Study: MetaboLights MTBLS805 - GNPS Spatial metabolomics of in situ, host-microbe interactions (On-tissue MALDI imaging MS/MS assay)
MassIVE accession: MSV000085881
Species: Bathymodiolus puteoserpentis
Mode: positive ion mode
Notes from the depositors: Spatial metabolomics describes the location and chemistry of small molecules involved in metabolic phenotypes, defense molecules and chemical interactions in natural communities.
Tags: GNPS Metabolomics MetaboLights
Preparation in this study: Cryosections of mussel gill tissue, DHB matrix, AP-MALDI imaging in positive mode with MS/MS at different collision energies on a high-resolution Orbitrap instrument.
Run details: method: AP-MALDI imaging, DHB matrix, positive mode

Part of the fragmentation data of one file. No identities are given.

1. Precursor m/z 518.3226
(518.3202,100)
(459.2466,35)
(458.2346,8)
(418.8159,5)
(371.2625,4)
(359.3556,4)
(358.8533,4)
(297.1236,4)
(249.2941,5)
(247.2563,4)
(176.7921,4)
(104.9773,4)
(104.1076,52)
(101.0570,4)

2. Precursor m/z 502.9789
(502.9768,38)
(491.2459,4)
(482.1793,4)
(420.5043,4)
(413.3221,4)
(400.9456,4)
(375.9272,4)
(367.9640,6)
(366.9608,74)
(366.0060,6)
(352.9852,4)
(302.0384,4)
(230.9455,100)
(173.0210,4)

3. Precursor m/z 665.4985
(665.4979,100)
(596.0068,6)
(558.4844,26)
(540.4736,21)
(408.3962,6)
(407.2231,5)
(302.0435,7)
(300.1711,6)
(283.9299,7)
(265.9571,6)
(265.0140,6)
(237.9396,7)
(237.9368,9)
(148.0137,10)

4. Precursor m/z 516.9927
(491.2014,12)
(459.8184,8)
(458.2349,12)
(457.2315,100)
(440.1442,8)
(393.1597,10)
(373.7077,10)
(311.7784,9)
(295.7002,9)
(148.8898,9)
(146.9820,9)
(130.0521,9)
(127.0175,8)
(104.1076,35)

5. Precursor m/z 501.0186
(501.0182,100)
(387.2257,5)
(365.0026,24)
(358.9877,6)
(350.9870,26)
(346.6825,6)
(311.0714,6)
(298.7496,5)
(296.9406,5)
(241.1348,6)
(177.1970,6)
(139.0453,5)
(137.8896,5)
(102.0513,6)

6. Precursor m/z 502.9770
(502.9765,28)
(443.2522,18)
(406.4544,5)
(405.2678,6)
(393.4078,6)
(388.4365,5)
(367.0003,6)
(366.9608,100)
(366.0059,6)
(313.0080,5)
(246.9643,5)
(230.9453,64)
(218.1532,5)
(104.1078,14)

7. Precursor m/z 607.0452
(607.0445,100)
(480.1255,4)
(471.0284,43)
(470.0213,13)
(410.0022,4)
(402.2141,4)
(335.0130,46)
(333.9980,4)
(316.1480,4)
(294.2816,4)
(256.2967,4)
(198.9977,7)
(197.9897,4)
(188.2045,4)

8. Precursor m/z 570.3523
(570.3519,100)
(554.4570,7)
(527.4203,6)
(511.2784,79)
(502.9885,6)
(497.9780,6)
(441.4243,7)
(363.7393,6)
(341.2809,6)
(320.1710,6)
(317.7264,6)
(231.9032,6)
(146.9822,20)
(104.1077,30)

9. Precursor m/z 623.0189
(623.0182,100)
(591.9861,6)
(588.9824,7)
(586.9689,7)
(491.2698,6)
(487.0023,87)
(401.4562,7)
(350.9869,76)
(350.9385,7)
(349.9792,9)
(336.0168,6)
(238.2130,6)
(214.9714,27)
(146.0453,6)

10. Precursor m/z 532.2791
(532.2787,100)
(473.2049,22)
(469.2988,6)
(437.6608,6)
(357.3252,6)
(352.4120,6)
(345.9972,6)
(268.2071,6)
(219.9717,10)
(187.8642,6)
(186.1721,6)
(162.9558,22)
(104.1076,66)
(101.0656,6)

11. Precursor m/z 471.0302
(471.0287,36)
(424.2793,3)
(366.8141,3)
(362.7905,3)
(338.6677,3)
(336.0163,5)
(335.0130,100)
(241.9221,3)
(221.9368,3)
(218.8681,3)
(198.9977,85)
(159.9421,3)
(141.8842,3)
(123.0403,3)

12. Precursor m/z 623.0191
(623.0177,29)
(593.2923,7)
(554.9985,8)
(538.5651,7)
(508.1777,7)
(487.0020,35)
(449.6688,7)
(406.1754,6)
(350.9872,100)
(343.2709,7)
(238.2097,8)
(214.9716,31)
(198.9977,24)
(157.8481,6)

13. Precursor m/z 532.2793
(532.2786,100)
(523.9644,9)
(507.4309,8)
(504.5222,8)
(493.8869,8)
(473.2057,40)
(450.0690,8)
(438.4194,9)
(381.9955,8)
(356.9951,9)
(220.9798,8)
(219.9719,24)
(123.8977,8)
(104.1077,53)

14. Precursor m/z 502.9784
(502.9763,37)
(491.2594,8)
(443.2520,61)
(409.1943,7)
(366.9606,100)
(351.9905,13)
(342.8387,7)
(292.2651,8)
(279.0824,7)
(259.2897,8)
(230.9453,74)
(219.1052,8)
(185.9364,7)
(104.1077,41)

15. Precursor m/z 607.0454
(607.0449,56)
(534.7508,4)
(505.5444,4)
(491.2375,4)
(472.0324,4)
(471.0287,77)
(367.3577,4)
(354.9586,4)
(335.0130,100)
(296.0924,4)
(201.9025,4)
(198.9977,40)
(197.9898,7)
(176.8230,4)

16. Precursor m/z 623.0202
(623.0186,100)
(591.8875,6)
(587.2556,6)
(584.7131,6)
(582.4531,6)
(516.2162,6)
(487.0025,44)
(478.0291,6)
(472.0318,7)
(422.4948,6)
(350.9868,47)
(298.7769,6)
(238.2243,8)
(187.0271,6)

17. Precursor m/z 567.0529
(567.0524,100)
(556.2199,6)
(544.6168,7)
(437.2927,7)
(431.0362,96)
(405.7740,6)
(392.9235,7)
(325.7820,6)
(305.3336,6)
(295.0208,29)
(288.2808,6)
(250.8835,7)
(173.8076,6)
(161.8321,7)

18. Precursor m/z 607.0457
(607.0443,13)
(564.5363,3)
(562.3408,3)
(534.6689,3)
(523.0587,4)
(471.0289,55)
(470.0209,4)
(456.7710,3)
(452.2398,3)
(439.7265,3)
(335.0131,100)
(283.7236,3)
(198.9976,38)
(117.8987,3)

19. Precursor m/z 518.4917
(518.4915,11)
(492.9053,12)
(491.2407,14)
(459.2470,94)
(448.0760,10)
(419.4684,10)
(363.6640,10)
(340.3180,10)
(335.8139,10)
(268.9405,10)
(236.2057,12)
(232.8466,10)
(209.8185,9)
(104.1077,100)

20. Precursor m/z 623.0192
(623.0181,37)
(594.6072,7)
(555.6154,6)
(487.0023,84)
(486.0477,7)
(456.0718,6)
(384.7817,6)
(351.9901,8)
(350.9868,100)
(281.1848,6)
(238.2087,8)
(238.2058,6)
(214.9715,7)
(112.0222,6)

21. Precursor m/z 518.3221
(518.3203,100)
(460.2498,6)
(459.2468,82)
(459.2259,4)
(458.2348,18)
(437.8353,4)
(344.2164,3)
(325.7438,3)
(226.2127,4)
(201.8624,3)
(169.1719,4)
(157.1284,3)
(146.9820,18)
(104.1076,93)

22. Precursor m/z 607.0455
(607.0448,100)
(592.8624,5)
(477.5033,4)
(471.0287,69)
(460.6738,4)
(431.4150,4)
(417.2164,4)
(393.6660,4)
(335.0131,78)
(221.7639,4)
(199.1259,4)
(198.9977,31)
(197.9451,4)
(124.1534,4)

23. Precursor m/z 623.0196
(623.0186,77)
(573.8132,8)
(487.0028,53)
(486.0473,8)
(473.1933,8)
(428.3589,8)
(396.0586,9)
(366.3124,8)
(359.4440,9)
(350.9868,100)
(241.1933,8)
(238.2112,10)
(214.9715,42)
(198.9977,8)

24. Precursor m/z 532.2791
(532.2789,100)
(491.2798,5)
(473.2053,37)
(439.0728,4)
(379.8171,4)
(325.1624,4)
(290.8173,4)
(268.1762,4)
(262.1335,4)
(242.0984,4)
(206.0206,4)
(135.8661,4)
(110.0513,4)
(104.1077,22)

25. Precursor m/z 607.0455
(607.0450,45)
(491.3002,6)
(472.0326,6)
(471.0290,64)
(466.4841,5)
(439.3475,5)
(335.0132,100)
(334.0051,6)
(295.0157,4)
(208.0481,4)
(198.9977,55)
(197.9898,7)
(192.1642,4)
(190.1481,4)

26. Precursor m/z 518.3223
(518.3207,75)
(514.4766,5)
(491.2574,5)
(460.2513,5)
(459.2473,100)
(458.2351,10)
(358.0199,5)
(327.3797,5)
(318.2870,5)
(313.2733,7)
(265.7832,5)
(146.9822,19)
(117.9921,5)
(104.1077,81)

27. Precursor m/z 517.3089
(517.3081,44)
(507.0551,5)
(459.2473,43)
(458.2346,38)
(457.2319,100)
(455.2459,5)
(420.8736,5)
(381.9799,6)
(380.9765,6)
(366.9610,11)
(311.2574,26)
(254.7536,5)
(146.9822,41)
(104.1077,89)

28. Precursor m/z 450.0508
(450.0500,69)
(387.1422,7)
(314.0346,15)
(313.0314,96)
(296.0243,9)
(295.0208,14)
(257.2180,7)
(232.7755,7)
(224.7404,7)
(217.8566,10)
(204.9259,7)
(177.0160,28)
(159.0056,100)
(152.8605,7)

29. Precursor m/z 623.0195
(623.0185,100)
(584.7423,5)
(504.7821,5)
(487.0029,74)
(408.3975,4)
(350.9870,95)
(335.0133,7)
(275.8153,4)
(238.2173,6)
(214.9714,19)
(213.9637,5)
(198.9978,4)
(160.0923,5)
(140.0686,5)

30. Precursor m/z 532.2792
(532.2787,91)
(491.2500,9)
(478.4201,7)
(473.2264,13)
(473.2056,71)
(396.9749,8)
(378.8403,7)
(321.8254,7)
(285.8602,7)
(235.8397,7)
(230.2121,8)
(219.7921,7)
(201.9915,7)
(104.1077,100)

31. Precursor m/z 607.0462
(607.0448,55)
(592.1385,4)
(569.9673,5)
(522.8481,4)
(471.0289,100)
(464.5396,5)
(455.9837,4)
(336.0165,5)
(335.0131,97)
(290.8026,4)
(254.1087,4)
(251.9587,5)
(198.9978,33)
(197.9899,4)

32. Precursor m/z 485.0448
(485.0444,99)
(477.1579,6)
(448.4356,6)
(349.0286,100)
(348.9711,27)
(344.1965,7)
(335.0129,36)
(258.8911,6)
(253.1069,8)
(213.0132,7)
(212.9563,7)
(205.8702,6)
(198.9977,30)
(160.8936,6)

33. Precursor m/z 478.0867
(454.1493,18)
(444.4383,15)
(426.6774,15)
(419.4115,18)
(306.6935,20)
(305.9731,16)
(292.0420,18)
(291.1049,15)
(289.7774,15)
(208.2442,15)
(206.0553,100)
(176.0423,15)
(137.0104,15)
(136.0690,15)

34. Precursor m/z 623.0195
(623.0184,100)
(499.4115,6)
(491.2948,7)
(487.0025,42)
(353.6989,6)
(350.9869,13)
(346.2721,6)
(323.2761,6)
(291.0938,6)
(286.7251,6)
(248.2804,6)
(238.2280,7)
(157.9440,6)
(150.9834,6)

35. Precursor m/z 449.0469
(449.0466,100)
(426.5078,4)
(384.0132,3)
(347.3740,3)
(329.2306,4)
(313.0311,50)
(312.0232,5)
(295.0206,17)
(233.2343,4)
(209.9514,4)
(166.1023,3)
(159.0054,48)
(144.8393,3)
(105.0132,4)

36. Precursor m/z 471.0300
(471.0291,75)
(336.0167,2)
(335.0133,100)
(334.0055,3)
(252.8221,2)
(217.0965,2)
(198.9979,36)
(197.9901,7)
(177.9488,2)
(114.0205,2)

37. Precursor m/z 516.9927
(516.9927,11)
(494.7656,6)
(491.3057,7)
(487.2902,6)
(478.1398,5)
(458.2346,12)
(457.2313,100)
(380.9760,9)
(376.3496,5)
(313.7573,5)
(311.2571,23)
(280.3375,6)
(146.9820,21)
(104.1076,74)

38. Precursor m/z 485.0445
(485.0442,22)
(438.3136,6)
(402.1862,6)
(394.0448,7)
(350.9867,6)
(349.0287,73)
(348.9713,8)
(335.0130,45)
(291.7976,6)
(213.0132,51)
(212.9559,21)
(198.9977,100)
(197.9899,7)
(159.0055,6)

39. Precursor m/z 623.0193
(623.0190,100)
(555.6102,6)
(541.6050,5)
(496.1693,5)
(488.0062,6)
(487.0031,75)
(475.7450,5)
(350.9871,96)
(214.9718,17)
(213.9641,6)
(199.8734,5)
(183.1497,5)
(179.1276,5)
(177.1396,5)

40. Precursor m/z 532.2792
(532.2791,100)
(474.2080,8)
(473.2269,24)
(473.2056,61)
(374.3352,7)
(342.7216,8)
(294.3435,7)
(282.7915,7)
(162.9561,8)
(156.8131,7)
(147.8470,7)
(130.1332,8)
(120.0368,7)
(104.1077,66)

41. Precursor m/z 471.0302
(471.0290,59)
(464.4622,4)
(458.4991,4)
(406.1737,3)
(395.1810,3)
(391.4297,4)
(373.1527,3)
(345.4213,3)
(335.0133,81)
(253.9292,3)
(251.2750,3)
(226.2319,3)
(198.9978,100)
(197.9899,14)

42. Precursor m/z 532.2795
(532.2789,100)
(505.3148,7)
(476.8045,7)
(473.2274,7)
(473.2054,35)
(469.1901,7)
(389.1823,6)
(361.6746,7)
(282.9456,6)
(176.8071,7)
(162.9875,7)
(162.9560,7)
(120.9998,7)
(104.1078,47)

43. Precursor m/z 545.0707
(545.0703,7)
(491.2937,7)
(486.2658,12)
(485.2625,100)
(466.9347,6)
(421.4301,7)
(419.6840,7)
(409.0547,9)
(381.1505,7)
(360.3259,7)
(284.7391,6)
(273.0388,38)
(129.1152,6)
(104.1077,63)

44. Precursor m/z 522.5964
(504.3432,11)
(496.5135,6)
(446.4565,6)
(415.1388,6)
(365.0634,5)
(274.0887,6)
(193.9245,7)
(184.0733,100)
(178.1274,7)
(173.1530,6)
(166.1333,5)
(137.9282,7)
(119.9672,7)
(104.1076,43)

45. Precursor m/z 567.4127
(567.4124,7)
(538.1303,6)
(527.1686,6)
(466.9924,6)
(431.0366,100)
(386.9575,6)
(333.9631,7)
(295.0208,32)
(251.0310,6)
(226.9967,7)
(166.8737,6)
(159.0056,21)
(136.1620,6)
(117.1346,6)

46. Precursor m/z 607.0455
(607.0449,100)
(588.9977,8)
(525.0433,7)
(471.0287,80)
(463.4944,7)
(440.2050,7)
(373.8090,7)
(335.0133,61)
(315.9980,7)
(205.9625,7)
(191.0577,7)
(181.2330,7)
(175.9562,6)
(175.0663,6)

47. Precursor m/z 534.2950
(534.2944,100)
(501.3508,7)
(491.3299,9)
(490.1144,6)
(475.2216,12)
(270.8640,6)
(266.8872,7)
(265.7731,6)
(226.0633,6)
(212.2544,6)
(149.9239,7)
(147.1587,7)
(134.9987,6)
(104.1077,38)

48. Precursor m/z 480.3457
(480.3437,100)
(460.8604,5)
(458.4381,5)
(420.8007,4)
(392.3724,4)
(390.6969,4)
(311.0139,5)
(275.7820,4)
(224.9978,4)
(209.7853,4)
(171.0775,4)
(164.8128,4)
(154.1747,4)
(104.1077,19)

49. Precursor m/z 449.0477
(449.0476,100)
(370.3560,7)
(313.0313,73)
(312.0233,12)
(295.0209,28)
(279.8810,7)
(229.2088,7)
(197.1665,7)
(177.0160,10)
(160.0504,8)
(159.0056,83)
(152.1443,9)
(131.1467,8)
(119.9846,7)

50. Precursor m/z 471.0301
(471.0297,78)
(446.7409,3)
(436.9088,3)
(336.0172,11)
(335.0139,100)
(218.0840,2)
(209.7762,2)
(198.9982,69)
(197.9902,3)
(163.1971,2)
(155.9959,3)
(147.9101,2)
(114.8917,3)
(110.0150,2)

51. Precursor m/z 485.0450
(485.0446,100)
(397.6680,7)
(391.6791,7)
(349.0287,61)
(348.9715,11)
(335.0132,43)
(309.9810,7)
(303.9426,7)
(270.2931,7)
(270.2255,7)
(213.0133,41)
(212.0053,7)
(198.9978,36)
(164.8412,7)

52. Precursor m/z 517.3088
(517.3083,100)
(501.3064,12)
(462.0432,11)
(459.2473,39)
(458.2346,13)
(457.2318,94)
(455.1421,11)
(397.7202,11)
(386.0514,11)
(380.9762,14)
(345.8058,11)
(255.8903,12)
(146.9820,19)
(104.1077,66)

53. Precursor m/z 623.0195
(623.0190,63)
(563.9850,6)
(525.8636,6)
(517.8804,6)
(487.0031,100)
(439.6962,6)
(350.9871,75)
(350.0326,6)
(318.8241,6)
(314.7534,7)
(295.6824,6)
(238.2082,9)
(238.2052,9)
(214.9717,25)

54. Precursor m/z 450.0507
(450.0508,20)
(436.9241,2)
(375.9115,2)
(361.8593,2)
(314.0345,11)
(313.0313,46)
(296.0236,2)
(295.0206,19)
(235.8594,2)
(211.9957,2)
(206.8211,2)
(177.0159,20)
(160.0088,14)
(159.0055,100)

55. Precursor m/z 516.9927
(491.2491,6)
(490.2841,6)
(458.2349,19)
(457.2317,100)
(411.9813,5)
(403.8372,5)
(311.2577,10)
(248.7547,5)
(146.9822,26)
(139.8181,5)
(129.1702,5)
(105.1111,6)
(104.8718,5)
(104.1078,75)

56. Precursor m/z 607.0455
(607.0447,8)
(583.1797,7)
(576.1707,7)
(562.5594,7)
(521.3910,8)
(515.9191,7)
(471.0285,36)
(407.0856,8)
(389.7440,7)
(335.0130,100)
(326.2719,7)
(198.9977,77)
(197.9899,39)
(170.1800,7)

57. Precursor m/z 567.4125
(513.5759,10)
(455.8784,10)
(440.3053,10)
(431.0360,100)
(422.0052,10)
(394.2848,10)
(380.9746,11)
(366.6968,10)
(361.6969,10)
(342.9275,10)
(313.8489,10)
(304.7729,10)
(295.0205,13)
(172.9504,10)

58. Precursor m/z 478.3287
(478.3280,100)
(429.3439,2)
(419.2547,11)
(398.7364,2)
(391.0570,2)
(304.3117,2)
(244.2678,2)
(206.0552,4)
(198.8874,2)
(191.0858,2)
(188.8364,2)
(163.0156,3)
(127.0818,2)
(125.0004,3)

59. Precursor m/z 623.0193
(623.0186,85)
(570.1553,7)
(513.5173,6)
(506.6681,7)
(488.0060,9)
(487.0027,73)
(486.0474,7)
(350.9870,100)
(257.1470,7)
(238.2188,7)
(222.8906,6)
(214.9715,41)
(213.9639,7)
(198.9977,8)

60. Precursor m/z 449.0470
(449.0470,100)
(407.0214,4)
(378.6986,4)
(371.1127,4)
(313.0313,52)
(312.2759,4)
(312.0233,6)
(295.0208,8)
(242.2377,4)
(224.8260,5)
(203.8009,5)
(191.9844,4)
(159.0054,17)
(112.0748,4)
